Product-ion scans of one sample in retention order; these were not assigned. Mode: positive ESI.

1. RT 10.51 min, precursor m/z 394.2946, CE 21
209.1175:100 150.0268:99 227.7551:69 195.1235:67 149.0234:55 88.0924:54 182.8374:53 77.0406:52 55.9304:51 213.2030:51 71.9517:49 215.1096:49

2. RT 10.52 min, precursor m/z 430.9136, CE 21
158.9640:100 203.0855:17 430.9156:16 60.0808:10 64.9774:9 98.9842:8 65.8861:5 171.0489:4

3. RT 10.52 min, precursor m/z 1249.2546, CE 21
1152.7950:100 1074.6031:95 139.8981:94 756.5623:92 406.9717:85

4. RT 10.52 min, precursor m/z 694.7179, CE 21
102.1277:100 593.6006:24 202.2581:20 262.9986:20 392.3918:20 167.1102:19 575.5210:19 307.8857:19 333.3441:18 335.2487:17 382.8083:17

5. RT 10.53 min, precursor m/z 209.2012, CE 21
209.2010:100 149.0233:5 167.0337:1

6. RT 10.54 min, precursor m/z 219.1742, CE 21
219.1742:100 216.8446:2 103.9452:2 81.8945:2 75.0593:2

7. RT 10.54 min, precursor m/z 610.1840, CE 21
610.1844:100 355.0698:68 537.5344:15 239.0954:11 74.0966:11 281.0531:10 299.0621:10 149.0449:10 139.9459:10 461.5457:8 608.3797:8 295.1740:8 204.9205:8 387.1747:7 192.0867:7

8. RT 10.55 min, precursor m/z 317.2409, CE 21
102.1278:100 257.8543:14 207.9348:13 306.9591:12 141.1147:11

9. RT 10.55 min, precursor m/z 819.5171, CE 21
156.1745:100 495.5226:67 547.6354:67 255.2304:63 205.9003:62 177.8502:59 118.0464:58 208.8487:54 203.0715:51

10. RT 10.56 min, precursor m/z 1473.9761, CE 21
1473.9736:100 899.4774:15 871.4473:14 603.5349:9 278.9404:9 575.5026:9 881.4666:9 853.4337:7 296.9520:6 900.4802:3 198.9743:2 872.4436:2 717.4428:2 1217.2385:1 158.9372:1 1297.8855:1 373.0819:1

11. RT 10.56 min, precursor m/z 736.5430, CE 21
736.5425:100 203.0855:13 663.4522:11 551.3259:10 607.3901:9 495.2653:4 656.8320:3 334.8651:3 189.1861:3 443.4679:3 92.8994:2

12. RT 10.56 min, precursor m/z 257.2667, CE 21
257.2668:100 195.0126:3 196.0049:2 194.0082:1 124.1369:1 218.0426:1

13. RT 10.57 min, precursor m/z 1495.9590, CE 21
876.4221:100 904.4545:100 875.4204:96 1495.9563:90 903.4550:80 1192.7094:23 278.9395:21 599.2119:20 601.5193:19 593.8447:16 1285.8750:16 172.2151:14 384.1243:14 218.8566:14

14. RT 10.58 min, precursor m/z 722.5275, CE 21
722.5268:100 663.4530:34 607.3901:30 551.3269:21 495.2657:9 166.8349:2 619.2542:2 374.2559:2 183.8766:2 233.9196:2 314.3525:2 297.6856:2 174.9470:2 332.8654:2

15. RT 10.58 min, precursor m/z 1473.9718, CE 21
274.9689:100 278.9405:98 873.4576:85 575.5018:83 1164.6157:77 901.4806:67 900.4771:64 872.4495:62 899.4746:59 604.5330:51 871.4435:51 296.9516:46 627.5295:39 1321.7380:36 576.5067:36 198.9747:33 229.2822:30 893.5635:30 553.1206:30 603.5374:30 251.7468:29 454.8307:28 299.7092:28

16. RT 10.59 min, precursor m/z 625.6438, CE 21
88.1121:100 625.6384:52 513.2557:41 569.3174:37 566.5670:30 80.9478:23 89.1155:18 436.1361:16 221.0838:15 287.9335:14

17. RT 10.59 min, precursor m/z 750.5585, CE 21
88.1120:100 750.5581:59

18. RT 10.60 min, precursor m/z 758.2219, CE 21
758.2216:100 299.0618:28 359.0283:18 184.0733:18 503.1052:14 281.0509:13 355.0702:13 415.0374:12 429.0891:11 221.0845:10 341.0185:7 239.0957:6 225.0433:5 149.0448:5 295.1016:3 344.9769:3 300.0642:3 737.2828:3 91.0579:3 84.8654:2 244.8428:2 136.1150:2 266.8026:2

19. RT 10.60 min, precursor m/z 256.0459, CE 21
256.0461:100 194.0093:68 88.0757:10 125.1074:9

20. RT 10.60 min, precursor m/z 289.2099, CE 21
88.1121:100 119.6714:16 61.5196:14 58.5627:14 73.3861:14 212.3927:14 126.6006:14 233.2979:13 138.8016:13 233.2787:12 57.5652:12 50.9567:12 108.2952:12

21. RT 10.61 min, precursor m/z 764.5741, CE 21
102.1277:100 764.5743:37

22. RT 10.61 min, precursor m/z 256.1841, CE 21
256.1840:100 194.0093:5 88.0757:1 125.1073:1

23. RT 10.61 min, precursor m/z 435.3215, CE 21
435.3253:100 221.8891:27 180.8502:27 388.8881:26 427.4544:25 306.3833:25 275.2127:24 72.0677:24 404.4256:24

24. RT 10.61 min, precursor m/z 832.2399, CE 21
832.2388:100 355.0698:53 299.0616:15 415.0365:11 184.0735:11 221.0842:11 239.0949:9 281.0500:7 359.0276:6 364.1249:6 276.3081:5 281.7630:5 249.0022:5 500.5486:4

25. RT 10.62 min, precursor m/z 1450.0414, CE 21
605.5428:100 604.5380:93 575.5034:88 274.9696:81 577.5131:70 988.5810:68 576.5046:62 875.4809:59 849.4670:52 924.5077:42 1177.1654:41 804.9951:38

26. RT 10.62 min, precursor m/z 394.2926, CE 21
209.1169:100 151.0274:66 112.0840:45 152.0307:44 314.0872:43 163.0363:42 139.8205:42 162.8218:39 120.1202:38

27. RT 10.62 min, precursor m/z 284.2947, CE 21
284.2946:100 284.0559:1

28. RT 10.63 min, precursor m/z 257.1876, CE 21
257.1874:100 195.0128:3 196.0049:2 88.0758:1 253.1813:1

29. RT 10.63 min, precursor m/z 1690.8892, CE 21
1462.2552:100 755.9012:96 513.4169:90 353.7694:89 225.3681:89 376.1173:87 165.3925:86 367.7790:80 194.2573:80

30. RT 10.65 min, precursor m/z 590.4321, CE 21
102.1276:100 590.4329:20 127.1673:17 371.7045:16 436.0888:15 250.9938:14 85.0088:14 167.8118:13

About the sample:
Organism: Homo sapiens; human cytomegalovirus
Mass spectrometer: Thermo Orbitrap Exploris 240
Preparation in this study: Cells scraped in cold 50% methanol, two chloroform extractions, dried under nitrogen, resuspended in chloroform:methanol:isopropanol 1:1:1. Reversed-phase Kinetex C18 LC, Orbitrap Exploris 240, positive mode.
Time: 72 hours post infection
Strain: primary human foreskin fibroblasts (HFF)
Method: positive mode, reversed phase C18
Treatment: HCMV infection with vehicle (water)
Material: cultured primary fibroblast cells
Dataset: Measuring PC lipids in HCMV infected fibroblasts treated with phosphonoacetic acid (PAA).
